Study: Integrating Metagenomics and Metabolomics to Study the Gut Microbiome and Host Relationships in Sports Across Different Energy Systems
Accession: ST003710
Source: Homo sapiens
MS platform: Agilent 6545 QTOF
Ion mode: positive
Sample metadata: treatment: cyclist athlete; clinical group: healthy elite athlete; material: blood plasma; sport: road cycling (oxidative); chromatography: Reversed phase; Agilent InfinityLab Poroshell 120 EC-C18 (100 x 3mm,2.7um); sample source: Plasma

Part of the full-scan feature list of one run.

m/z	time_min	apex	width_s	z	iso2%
112.112	2.67	1.5e3	4	-	-
132.045	2.71	1.6e3	4	-	-
302.196	2.72	1.6e3	13	-	-
93.984	2.74	1.7e3	7	-	-
222.113	2.74	1.6e3	11	-	-
162.055	2.76	2.0e3	3	-	-
99.958	2.77	1.5e3	235	-	-
73.945	2.79	6.7e3	108	-	-
485.359	2.79	1.9e3	21	-	-
156.974	2.80	1.5e3	8	-	-
117.935	2.80	1.5e3	8	-	-
71.940	2.84	2.8e3	85	-	-
244.154	2.84	1.8e3	4	-	-
132.044	2.89	1.8e3	7	-	-
165.055	2.89	1.3e3	9	-	-
134.060	2.90	1.6e3	6	-	-
89.940	2.92	2.5e3	32	-	-
133.052	2.92	1.3e3	5	-	-
160.085	2.94	1.4e3	50	-	-
118.065	2.95	8.9e3	5	-	-
247.144	2.95	5.4e3	5	-	-
143.074	2.95	3.7e3	4	-	-
170.061	2.95	3.2e3	5	-	-
115.055	2.95	2.4e3	5	-	-
160.073	2.95	2.1e3	37	-	-
117.057	2.95	1.9e3	4	-	-
142.066	2.95	1.8e3	5	-	-
117.070	2.95	1.5e3	4	-	-
132.078	2.99	1.4e3	25	-	-
317.150	3.00	1.9e3	6	-	-
197.129	3.02	3.0e3	5	-	-
120.081	3.04	1.3e3	8	-	-
246.170	3.12	6.4e3	5	-	-
113.964	3.12	3.3e3	17	-	-
102.013	3.12	1.5e3	7	-	-
81.938	3.13	3.9e3	134	-	-
75.974	3.13	1.3e3	11	-	-
138.066	3.17	3.8e3	3	-	-
102.947	3.18	1.3e3	14	-	-
105.045	3.22	8.0e3	5	-	-
95.049	3.22	4.6e3	5	-	-
174.185	3.22	1.7e3	41	-	-
187.097	3.22	1.7e3	10	-	-
302.197	3.22	1.6e3	16	-	-
225.132	3.23	1.3e3	11	-	-
112.099	3.25	1.6e3	5	-	-
586.379	3.27	4.0e3	10	-	-
293.192	3.27	1.7e3	6	-	-
202.108	3.28	3.3e3	11	1	-
316.212	3.28	2.3e3	5	-	-
123.117	3.28	1.9e3	13	-	-
102.092	3.30	4.1e3	11	-	-
72.946	3.32	2.4e3	22	-	-
102.055	3.32	1.7e3	5	-	-
136.076	3.33	4.3e3	7	-	-
265.119	3.33	4.2e3	4	-	-
303.075	3.33	4.1e3	4	-	-
147.077	3.33	2.9e3	6	-	-
129.066	3.33	2.6e3	4	-	-
84.045	3.33	2.3e3	4	-	-
118.097	3.35	1.4e3	25	-	-
327.201	3.37	1.5e3	9	-	-
71.929	3.40	4.6e3	75	-	-
67.998	3.43	1.6e3	4	-	-
106.992	3.48	3.0e3	71	-	-
331.166	3.50	3.0e3	3	-	-
299.139	3.50	1.3e3	4	-	-
118.942	3.51	1.7e3	4	-	-
114.128	3.55	6.1e3	4	-	-
599.390	3.60	2.0e3	5	1	-
107.049	3.63	2.9e3	34	-	-
340.260	3.65	1.6e3	19	-	-
77.941	3.65	1.4e3	12	-	-
280.154	3.66	5.2e3	4	-	-
388.253	3.66	2.0e3	5	-	-
371.227	3.66	1.7e3	7	-	-
685.390	3.68	2.0e3	6	-	-
79.006	3.71	1.4e3	79	-	-
130.065	3.73	2.8e3	4	-	-
122.054	3.73	1.6e3	34	-	-
222.113	3.78	1.7e3	14	-	-
599.390	3.80	3.3e3	5	1	-
123.117	3.80	1.8e3	5	-	-
87.925	3.80	1.8e3	10	-	-
346.009	3.81	2.9e3	5	-	-
102.092	3.81	2.0e3	11	-	-
202.108	3.81	1.3e3	6	-	-
432.281	3.91	4.5e3	5	1	-
415.254	3.91	2.9e3	5	1	-
97.953	3.91	1.5e3	5	-	-
112.099	3.91	1.4e3	10	-	-
212.119	3.93	5.3e3	4	-	-
173.107	3.93	1.6e3	11	-	-
119.060	3.93	1.5e3	4	-	-
77.039	3.93	1.4e3	11	-	-
116.973	3.96	1.4e3	11	-	-
85.946	4.01	2.6e3	13	-	-
106.942	4.01	2.1e3	84	-	-
130.065	4.08	3.5e3	4	-	-
93.984	4.08	2.2e3	8	-	-
